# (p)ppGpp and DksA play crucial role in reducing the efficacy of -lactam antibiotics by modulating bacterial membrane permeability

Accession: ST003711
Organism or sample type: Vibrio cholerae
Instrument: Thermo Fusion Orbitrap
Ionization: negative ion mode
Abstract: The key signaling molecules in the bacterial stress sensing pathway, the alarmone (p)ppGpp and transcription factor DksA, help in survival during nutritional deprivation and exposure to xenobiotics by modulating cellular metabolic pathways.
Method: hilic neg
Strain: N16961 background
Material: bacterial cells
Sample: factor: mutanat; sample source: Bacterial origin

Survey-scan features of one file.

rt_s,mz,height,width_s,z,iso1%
5,123.9019,4.8e4,12,-,-
5,167.8366,2.4e4,8,-,-
5,125.9001,2.3e4,15,-,-
5,125.8989,1.5e4,12,-,-
7,305.0821,2.0e4,7,-,-
10,197.8079,4.2e4,9,-,-
10,195.8108,3.9e4,7,-,-
10,434.2663,1.7e4,7,-,-
10,374.2452,1.5e4,11,-,-
10,213.0557,1.4e4,7,-,-
10,746.3447,6.3e3,21,-,-
10,163.8394,6.3e3,34,-,-
10,262.8478,6.0e3,39,-,-
10,218.0065,4.9e3,19,-,-
12,125.9287,5.7e3,44,-,-
12,828.2939,4.9e3,14,-,-
14,352.9452,4.8e3,37,-,-
16,161.8423,6.4e3,44,-,-
16,302.7462,5.6e3,37,-,-
16,352.7939,4.8e3,35,-,-
16,504.6068,4.7e3,14,-,-
17,184.8865,8.8e3,28,-,-
19,186.8835,5.8e3,21,-,-
19,516.6330,4.7e3,34,-,-
19,99.0085,4.6e3,37,-,-
21,158.8466,1.6e4,37,-,-
21,220.8533,1.3e4,32,-,-
21,218.9598,9.3e3,43,-,-
21,294.9242,5.3e3,34,-,-
21,294.8353,5.3e3,27,-,-
23,232.9755,4.4e4,44,-,-
23,187.8609,7.5e3,30,-,-
23,382.8727,5.3e3,12,-,-
24,222.8503,9.5e3,34,-,-
24,358.8280,6.2e3,34,-,-
24,348.7991,5.7e3,37,-,-
24,166.8365,4.6e3,32,-,-
26,324.7547,5.7e3,32,-,-
26,368.8568,4.9e3,35,-,-
26,394.8595,4.8e3,34,-,-
